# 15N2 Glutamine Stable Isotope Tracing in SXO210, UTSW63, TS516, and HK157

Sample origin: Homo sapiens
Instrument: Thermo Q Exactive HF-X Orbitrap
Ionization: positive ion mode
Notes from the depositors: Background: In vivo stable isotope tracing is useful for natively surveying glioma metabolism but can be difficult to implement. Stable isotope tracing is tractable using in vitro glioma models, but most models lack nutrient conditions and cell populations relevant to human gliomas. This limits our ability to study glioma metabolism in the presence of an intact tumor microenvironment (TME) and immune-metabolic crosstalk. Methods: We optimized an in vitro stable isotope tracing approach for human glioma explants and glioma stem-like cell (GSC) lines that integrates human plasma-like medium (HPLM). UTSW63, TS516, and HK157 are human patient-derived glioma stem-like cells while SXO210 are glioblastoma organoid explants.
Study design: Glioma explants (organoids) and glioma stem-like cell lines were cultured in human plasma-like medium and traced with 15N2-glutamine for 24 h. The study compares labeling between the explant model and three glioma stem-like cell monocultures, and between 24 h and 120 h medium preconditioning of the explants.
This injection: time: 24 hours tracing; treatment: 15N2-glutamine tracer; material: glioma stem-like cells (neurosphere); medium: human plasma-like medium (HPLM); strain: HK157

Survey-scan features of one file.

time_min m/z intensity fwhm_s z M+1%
3.24 465.143 2.4e4 12 - -
3.26 780.587 2.7e4 43 - -
3.26 746.565 2.4e4 64 - -
3.26 228.268 2.2e4 74 - -
3.28 192.138 3.3e4 28 - -
3.28 143.081 2.1e4 19 - -
3.30 424.281 2.8e4 48 - -
3.30 98.096 2.8e4 37 - -
3.30 98.984 2.6e4 22 - -
3.30 123.099 2.2e4 7 - -
3.30 231.127 2.2e4 111 - -
3.32 114.893 3.0e4 20 - -
3.32 231.069 2.8e4 15 - -
3.34 212.038 2.7e4 38 - -
3.34 179.063 2.3e4 21 - -
3.34 251.184 2.2e4 27 - -
3.34 300.962 2.2e4 16 - -
3.36 153.063 2.6e5 68 - -
3.38 297.153 6.6e4 26 - -
3.38 156.138 2.2e4 32 - -
3.40 121.101 2.5e4 26 - -
3.42 320.138 2.3e4 28 - -
3.44 135.084 3.5e4 18 - -
3.44 212.089 2.4e4 12 - -
3.44 245.138 2.3e4 15 - -
3.46 164.091 3.1e5 6 - -
3.46 262.936 3.0e4 14 - -
3.46 702.540 2.9e4 19 - -
3.46 415.210 2.9e4 8 - -
3.46 110.060 2.4e4 26 - -
3.46 155.081 2.2e4 13 - -
3.48 319.135 1.6e5 35 - -
3.48 144.065 5.4e4 25 - -
3.48 118.065 4.7e4 11 - -
3.48 335.109 3.9e4 28 - -
3.48 190.125 2.2e4 33 - -
3.49 75.067 3.7e4 26 - -
3.51 225.051 1.7e5 124 - -
3.55 170.128 3.0e5 12 - -
3.55 146.081 1.4e5 16 - -
